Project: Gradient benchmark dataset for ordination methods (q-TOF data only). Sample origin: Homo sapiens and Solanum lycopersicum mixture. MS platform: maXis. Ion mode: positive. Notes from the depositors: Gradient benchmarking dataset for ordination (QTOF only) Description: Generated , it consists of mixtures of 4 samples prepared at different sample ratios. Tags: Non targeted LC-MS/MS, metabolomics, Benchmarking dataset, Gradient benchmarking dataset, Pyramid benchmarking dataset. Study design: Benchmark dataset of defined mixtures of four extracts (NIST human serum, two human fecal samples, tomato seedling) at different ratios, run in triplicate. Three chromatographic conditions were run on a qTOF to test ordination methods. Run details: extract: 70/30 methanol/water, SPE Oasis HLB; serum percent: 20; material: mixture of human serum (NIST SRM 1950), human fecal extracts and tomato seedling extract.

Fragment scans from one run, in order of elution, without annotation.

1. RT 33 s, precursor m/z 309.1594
VERY STRONG (over 50%)	181.050 225.077 275.092
STRONG (15 to 50%)	129.026 231.065 276.092
MEDIUM (4 to 15%)	142.026 151.038 170.069 171.043 173.050 175.081 182.054 203.034 214.059 220.040 226.083 232.068 242.058 259.028 260.069 274.045

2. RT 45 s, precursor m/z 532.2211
VERY STRONG (over 50%)	473.143
STRONG (15 to 50%)	275.093 474.142
MEDIUM (4 to 15%)	210.088 225.074 231.062 232.067 233.063 257.102 260.070 265.094 275.046 282.085 293.078 294.076 297.119 310.082 319.083 342.113 351.094 457.128 475.142

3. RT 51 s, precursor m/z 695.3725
VERY STRONG (over 50%)	222.113 695.365
STRONG (15 to 50%)	293.184
MEDIUM (4 to 15%)	223.121 247.115 293.145 323.018 353.030 437.080 457.239 507.680 513.312 532.731 537.008 603.031 622.011 622.041 623.053 642.019 661.982 693.380

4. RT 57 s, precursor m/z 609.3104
VERY STRONG (over 50%)	303.050 609.309
MEDIUM (4 to 15%)	304.053

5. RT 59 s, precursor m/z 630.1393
VERY STRONG (over 50%)	303.051 331.099
STRONG (15 to 50%)	325.035 377.015
MEDIUM (4 to 15%)	85.030 158.999 177.010 201.006 203.022 219.013 237.031 304.048 324.017 347.063 365.076 378.024 395.028 396.033 419.032 485.031 487.082 503.046

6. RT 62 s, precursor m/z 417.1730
VERY STRONG (over 50%)	417.173
MEDIUM (4 to 15%)	83.063 123.044 139.086 140.072 147.026 163.081 165.088 215.906 216.120 233.101 236.133 273.081 273.120 274.120 281.076 308.090 312.128 318.100 354.099 372.176 377.022

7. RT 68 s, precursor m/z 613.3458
VERY STRONG (over 50%)	613.339
STRONG (15 to 50%)	303.046
MEDIUM (4 to 15%)	304.053
WEAK (up to 4%)	152.103 258.113 285.152 303.015 311.195 341.135 347.845 365.128 410.038 558.020

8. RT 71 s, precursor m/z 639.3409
VERY STRONG (over 50%)	602.018
STRONG (15 to 50%)	222.111 603.022
MEDIUM (4 to 15%)	166.090 219.146 225.975 258.144 293.181 294.187 295.191 337.193 490.982 517.977 518.006 538.007 540.003 556.970 562.021 582.012 621.336 621.995 639.345

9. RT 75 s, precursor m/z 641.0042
VERY STRONG (over 50%)	602.027
STRONG (15 to 50%)	582.013
MEDIUM (4 to 15%)	161.062 183.957 219.155 222.112 244.064 314.951 372.919 455.983 517.998 521.992 538.015 539.998 562.004 601.647 601.951 603.043 604.035 604.942 609.093 637.975

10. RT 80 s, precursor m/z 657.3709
VERY STRONG (over 50%)	657.367
MEDIUM (4 to 15%)	285.051 602.037
WEAK (up to 4%)	258.119 303.072 323.144 342.156 427.159 618.339 655.352

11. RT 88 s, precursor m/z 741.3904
VERY STRONG (over 50%)	741.386
MEDIUM (4 to 15%)	136.078 137.063 153.023 249.099 437.087 440.792 481.075 513.754 522.189 622.036 623.028 715.960

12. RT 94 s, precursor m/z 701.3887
VERY STRONG (over 50%)	701.392
STRONG (15 to 50%)	644.013
MEDIUM (4 to 15%)	117.098 222.105 224.922 285.076 301.763 326.073 365.192 496.133 516.079 551.142 567.241 602.013 622.029 643.955 695.965 698.357
WEAK (up to 4%)	173.116

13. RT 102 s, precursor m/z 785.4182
VERY STRONG (over 50%)	785.411
MEDIUM (4 to 15%)	97.100 174.078 311.191 331.080 463.152 481.997 503.024
WEAK (up to 4%)	116.072 508.148

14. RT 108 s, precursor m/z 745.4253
VERY STRONG (over 50%)	745.420
MEDIUM (4 to 15%)	133.088 243.089 287.063 385.034 415.350 426.235 496.777 602.026 705.980
WEAK (up to 4%)	651.183 678.957

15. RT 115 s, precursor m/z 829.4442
VERY STRONG (over 50%)	829.440
STRONG (15 to 50%)	622.036
MEDIUM (4 to 15%)	133.076 155.040 186.950 209.079 211.096 287.160 321.134 337.199 474.674 546.859 559.075 567.066 567.148 619.653 644.019 827.306

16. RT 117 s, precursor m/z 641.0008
VERY STRONG (over 50%)	602.023
STRONG (15 to 50%)	518.007 582.019 637.979
MEDIUM (4 to 15%)	124.053 157.064 187.948 224.976 359.064 371.962 374.973 393.972 408.142 455.983 480.965 540.006 542.001 562.019 601.901 603.036 604.034 619.966

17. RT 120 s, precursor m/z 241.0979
VERY STRONG (over 50%)	181.074 199.087
STRONG (15 to 50%)	154.064 200.091
MEDIUM (4 to 15%)	105.033 131.044 155.066 182.079 185.911 199.056

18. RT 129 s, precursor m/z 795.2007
VERY STRONG (over 50%)	110.071 263.139
STRONG (15 to 50%)	155.083 264.138 310.143
MEDIUM (4 to 15%)	209.094 227.111 283.148 311.138 350.153 382.177 400.196 421.176 443.200 464.206 520.006 634.291 655.272 709.926 711.942 729.934 792.351

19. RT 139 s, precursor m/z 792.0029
VERY STRONG (over 50%)	263.140
STRONG (15 to 50%)	110.072 310.142
MEDIUM (4 to 15%)	111.076 136.075 155.082 209.104 264.137 283.140 311.136 350.153 382.187 395.166 421.186 443.209 492.213 527.753 540.007 622.027 655.282 705.339 729.934

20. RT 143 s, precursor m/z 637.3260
VERY STRONG (over 50%)	344.173
STRONG (15 to 50%)	343.166 345.177 469.256 512.240 637.321
MEDIUM (4 to 15%)	470.266 513.238 602.027

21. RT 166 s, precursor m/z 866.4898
VERY STRONG (over 50%)	866.489
WEAK (up to 4%)	255.213 375.080 379.030 391.119 416.346 417.350 479.126 482.073 513.085 529.777 536.760 537.759 539.775 576.224 578.407 579.415 622.035 623.037 657.132 725.178 831.949

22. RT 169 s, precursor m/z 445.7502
VERY STRONG (over 50%)	398.345 430.333
STRONG (15 to 50%)	273.223 428.317 445.750
MEDIUM (4 to 15%)	128.070 147.119 161.134 255.211 383.302 399.343 400.354 429.322 431.339

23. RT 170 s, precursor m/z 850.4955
VERY STRONG (over 50%)	850.495

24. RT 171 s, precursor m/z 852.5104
VERY STRONG (over 50%)	852.512
WEAK (up to 4%)	850.496

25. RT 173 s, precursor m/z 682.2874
VERY STRONG (over 50%)	221.082
STRONG (15 to 50%)	207.067 222.085
MEDIUM (4 to 15%)	147.045 175.039 177.054 179.072 623.215 682.292

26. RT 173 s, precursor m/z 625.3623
VERY STRONG (over 50%)	622.031
STRONG (15 to 50%)	540.008 623.034
MEDIUM (4 to 15%)	344.174 468.251 477.991 541.012 558.019 593.335

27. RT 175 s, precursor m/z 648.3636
VERY STRONG (over 50%)	648.366
STRONG (15 to 50%)	133.085
MEDIUM (4 to 15%)	89.060 175.099 177.113 188.091 221.140 283.181 397.177 522.256 622.023 645.863
WEAK (up to 4%)	174.095 227.169 234.082 260.120 391.197 478.955 569.325 615.309 645.355 646.369

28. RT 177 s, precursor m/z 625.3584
VERY STRONG (over 50%)	622.032
STRONG (15 to 50%)	540.009 623.036
MEDIUM (4 to 15%)	468.251 475.997 477.993 558.020

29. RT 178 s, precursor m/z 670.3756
VERY STRONG (over 50%)	670.380
MEDIUM (4 to 15%)	133.086 144.077 177.113 508.217 633.299 667.372
WEAK (up to 4%)	89.060 166.094 188.103 221.139 283.178 383.124 401.096 401.140 402.146 509.216 524.177 595.350 634.305 667.863 668.374

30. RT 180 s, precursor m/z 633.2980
VERY STRONG (over 50%)	401.141 508.213
STRONG (15 to 50%)	345.182 383.130 384.127 402.143 509.217 526.235 595.354 633.298
MEDIUM (4 to 15%)	341.119 391.110 398.093 399.103 401.075 470.268 471.262 489.351 510.224 527.225 596.360 622.034

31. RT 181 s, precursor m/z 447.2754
VERY STRONG (over 50%)	430.335
STRONG (15 to 50%)	431.337
MEDIUM (4 to 15%)	128.071 133.089 161.134 273.225

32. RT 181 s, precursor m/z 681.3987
VERY STRONG (over 50%)	133.088
STRONG (15 to 50%)	89.061 144.079 177.114 221.142
MEDIUM (4 to 15%)	87.046 102.069 131.074 202.084 207.069 221.085 239.147 243.116 244.123 283.175 287.161 331.178 419.224 463.259 479.249 567.294 622.030

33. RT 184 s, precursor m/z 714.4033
VERY STRONG (over 50%)	714.409
MEDIUM (4 to 15%)	133.085 177.113 221.139 711.894
WEAK (up to 4%)	89.064 144.077 166.091 175.100 178.118 188.101 193.109 208.101 219.120 222.141 251.098 283.175 375.201 567.284 711.405 712.401

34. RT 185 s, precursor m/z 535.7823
VERY STRONG (over 50%)	302.991
STRONG (15 to 50%)	188.075 301.981 348.977 349.980 535.781
MEDIUM (4 to 15%)	175.146 190.079 260.970 276.927 278.988 280.001 293.958 294.964 300.993 303.990 304.994 319.995 347.970 350.977 430.371 534.268

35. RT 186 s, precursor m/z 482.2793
VERY STRONG (over 50%)	133.086 177.113
STRONG (15 to 50%)	89.062 124.083 134.092 349.192 393.210 394.213
MEDIUM (4 to 15%)	90.067 144.080 163.031 199.093 221.145 243.122 259.118 287.146 305.157 375.203 419.225 435.226 437.240 479.244

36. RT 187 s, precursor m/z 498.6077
VERY STRONG (over 50%)	133.086 177.113 207.058 251.082 277.100 398.345 399.349 416.357 496.316
STRONG (15 to 50%)	89.061 144.080 166.092 196.090 221.139 233.075 321.132 365.146 393.137 417.349 437.245 496.934 498.606

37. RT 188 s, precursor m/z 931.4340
VERY STRONG (over 50%)	639.343 931.434
STRONG (15 to 50%)	219.149 222.113 291.173 293.187 621.336 640.341
MEDIUM (4 to 15%)	147.044 291.133 293.104 294.103 439.269 440.249 440.288 457.284 458.293 603.321 622.337 641.349
WEAK (up to 4%)	292.169 401.218

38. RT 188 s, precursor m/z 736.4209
VERY STRONG (over 50%)	133.087 177.113
STRONG (15 to 50%)	89.059 159.106
MEDIUM (4 to 15%)	102.071 113.057 117.093 124.084 131.073 144.078 175.100 180.104 188.106 213.087 221.140 239.149 283.180 333.191 432.196 613.322 622.023 736.418

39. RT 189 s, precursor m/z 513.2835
VERY STRONG (over 50%)	133.087 513.284
STRONG (15 to 50%)	144.081 166.087 177.114 189.045 207.055 221.133 233.068 251.082 277.102 284.137 481.270 511.282
MEDIUM (4 to 15%)	138.034 182.062 188.106 196.084 204.076 240.112 303.114 435.219

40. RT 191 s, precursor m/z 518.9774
VERY STRONG (over 50%)	133.087 177.114
STRONG (15 to 50%)	89.061 131.070 144.079 174.076 196.086 221.141 277.099 283.173 375.200 435.225 437.243 481.265
MEDIUM (4 to 15%)	134.090 152.060 199.097 207.057 251.081 331.178 391.200 393.215

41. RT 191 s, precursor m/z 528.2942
VERY STRONG (over 50%)	528.294
STRONG (15 to 50%)	133.087 177.112 188.105 207.054 221.138 251.083 277.098 525.954 526.289 526.625
MEDIUM (4 to 15%)	89.059 138.032 144.078 166.091 182.062 196.088 210.113 233.073 283.177 507.279 525.297

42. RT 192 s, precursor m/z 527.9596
VERY STRONG (over 50%)	133.088 177.115 527.962
STRONG (15 to 50%)	89.060 144.080 166.090 188.102 207.057 233.073 251.083 277.098 525.291 525.955 526.290
MEDIUM (4 to 15%)	221.142 240.113 262.125 265.168 283.180 287.148 437.236 481.271

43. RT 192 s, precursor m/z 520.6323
VERY STRONG (over 50%)	133.087 177.114
STRONG (15 to 50%)	89.061 221.141 236.106 251.078 283.175 294.122 331.181
MEDIUM (4 to 15%)	131.072 144.080 174.078 188.074 188.106 305.157 347.168 349.185 375.206 435.230 437.239 479.252 481.258

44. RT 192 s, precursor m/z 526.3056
VERY STRONG (over 50%)	133.088 177.115
STRONG (15 to 50%)	144.077 160.045 174.075 188.105 207.059 218.101 221.142 251.085 277.100 294.113 331.173 481.264 523.271
MEDIUM (4 to 15%)	205.017 207.020 233.074 236.112 243.122 321.123 479.259

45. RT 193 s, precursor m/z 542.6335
VERY STRONG (over 50%)	542.637
STRONG (15 to 50%)	133.088 177.114 540.630 540.967
MEDIUM (4 to 15%)	89.060 144.078 166.092 188.104 207.054 210.117 221.141 240.115 251.081 277.096 283.180 375.205 525.292

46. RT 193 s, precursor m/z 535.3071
VERY STRONG (over 50%)	133.087 177.114
STRONG (15 to 50%)	89.059 144.077 166.094 221.139 283.179 463.255 525.289
MEDIUM (4 to 15%)	134.092 175.095 178.118 199.093 210.117 243.120 251.087 287.152 347.171 349.187 435.223 437.240 481.258

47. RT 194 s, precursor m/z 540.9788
VERY STRONG (over 50%)	133.086 177.114
STRONG (15 to 50%)	89.062 138.033 144.078 147.041 166.090 175.099 188.107 196.090 199.096 218.100 221.140 233.071 251.082 277.097 435.227 525.289

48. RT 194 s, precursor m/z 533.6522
VERY STRONG (over 50%)	133.088 177.114
STRONG (15 to 50%)	89.059 144.076 174.074 221.140 283.176
MEDIUM (4 to 15%)	87.046 166.092 188.100 196.089 232.136 277.097 305.156 331.173 375.204 391.201 435.227 437.238 479.256 481.270 525.292

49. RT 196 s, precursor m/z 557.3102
VERY STRONG (over 50%)	557.313
STRONG (15 to 50%)	133.088 166.092 177.114 555.305 555.644
MEDIUM (4 to 15%)	89.061 144.078 188.104 207.058 210.116 221.142 232.133 243.122 251.083 277.092 283.176 331.178 375.201

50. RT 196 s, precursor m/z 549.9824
VERY STRONG (over 50%)	133.087 177.114
STRONG (15 to 50%)	89.061 144.078 174.074 221.140 283.180 298.168 393.217 422.247 479.253 481.263 525.298
MEDIUM (4 to 15%)	166.092 243.123 272.157 299.178 331.174 349.184 391.195 423.253 437.238

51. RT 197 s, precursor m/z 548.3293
VERY STRONG (over 50%)	133.087 177.113
STRONG (15 to 50%)	89.062 144.078 221.139 298.170 299.199 422.245
MEDIUM (4 to 15%)	124.082 174.075 188.106 196.086 199.095 283.175 287.150 297.168 309.195 349.188 393.210 419.230 437.244 463.257

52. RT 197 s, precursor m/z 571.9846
VERY STRONG (over 50%)	571.989
STRONG (15 to 50%)	133.086 177.113 188.106 569.982 570.316
MEDIUM (4 to 15%)	89.061 144.078 166.093 199.097 210.118 221.139 232.135 251.079 277.100 283.174 287.151 435.228 479.243 525.286

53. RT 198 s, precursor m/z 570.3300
VERY STRONG (over 50%)	133.087 144.079 177.113
STRONG (15 to 50%)	166.092 188.104 210.120 221.140
MEDIUM (4 to 15%)	89.060 182.061 207.054 218.101 232.130 240.114 251.085 277.097 375.200 437.245

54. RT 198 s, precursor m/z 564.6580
VERY STRONG (over 50%)	133.088 177.113
STRONG (15 to 50%)	89.061 144.078 188.105 221.140
MEDIUM (4 to 15%)	131.071 134.091 166.091 174.071 178.118 199.095 265.171 283.176 375.203 391.202 393.208 419.230 437.241 463.253 481.267 525.293

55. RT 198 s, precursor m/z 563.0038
VERY STRONG (over 50%)	133.087 177.114
STRONG (15 to 50%)	89.060 144.077 188.104 221.142 283.179
MEDIUM (4 to 15%)	131.073 166.092 199.098 218.102 243.119 251.088 375.198 393.211 419.230 422.250 437.235 481.261 523.280 525.293 551.305

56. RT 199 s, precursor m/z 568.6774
VERY STRONG (over 50%)	133.088 177.112
STRONG (15 to 50%)	89.062 144.078 188.105 221.141 265.164 315.174 316.179 393.217 422.249 423.249 437.239
MEDIUM (4 to 15%)	134.093 136.080 166.098 251.076 283.175 349.192 440.255 442.278 551.307

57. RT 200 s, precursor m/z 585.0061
VERY STRONG (over 50%)	133.088 177.114
STRONG (15 to 50%)	144.078 166.090 188.105 210.120 221.138 251.077 558.021
MEDIUM (4 to 15%)	89.062 207.055 222.145 232.130 254.146 277.102 283.172 419.230 435.230 437.240 481.264

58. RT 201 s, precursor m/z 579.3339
VERY STRONG (over 50%)	133.087 177.115
STRONG (15 to 50%)	89.061 144.078 166.094 188.106 221.140 283.177
MEDIUM (4 to 15%)	134.092 152.060 175.098 199.097 243.122 251.084 287.145 331.173 375.202 437.234 479.247 481.263 569.320 577.335

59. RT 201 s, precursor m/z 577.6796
VERY STRONG (over 50%)	133.086 177.113
STRONG (15 to 50%)	89.062 221.143 283.179
MEDIUM (4 to 15%)	144.078 166.090 174.073 175.095 178.120 233.077 251.084 255.216 287.150 305.161 309.197 347.168 437.235 479.247 482.276 525.290 569.313

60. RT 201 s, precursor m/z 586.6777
VERY STRONG (over 50%)	133.087 177.114
STRONG (15 to 50%)	89.061 221.141 558.019 569.315
MEDIUM (4 to 15%)	102.068 131.069 134.093 144.078 146.094 166.092 178.121 188.105 210.120 283.186 349.187 375.198 393.210 437.239 481.263 525.289

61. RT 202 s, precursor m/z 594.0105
VERY STRONG (over 50%)	133.087 177.113
STRONG (15 to 50%)	144.078 166.091 188.105 210.115 221.140 299.176 300.186 470.273
MEDIUM (4 to 15%)	89.060 134.088 175.097 199.093 251.079 283.182 345.188 349.192 391.197 419.229 435.226 525.293

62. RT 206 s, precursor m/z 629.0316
VERY STRONG (over 50%)	133.088 177.113
STRONG (15 to 50%)	144.078 166.092 188.104 210.119 221.144 232.132 277.097 283.178 287.152 291.170 309.192 523.281 525.292 569.324
MEDIUM (4 to 15%)	89.064 175.107 199.097 331.170 595.328 629.029

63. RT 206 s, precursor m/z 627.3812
VERY STRONG (over 50%)	624.042
STRONG (15 to 50%)	133.087 177.115 625.040
MEDIUM (4 to 15%)	89.061 144.080 155.103 160.046 180.106 199.095 221.139 283.179 287.145 309.189 327.133 331.174 463.261 481.250 542.014 569.316 613.358 622.037
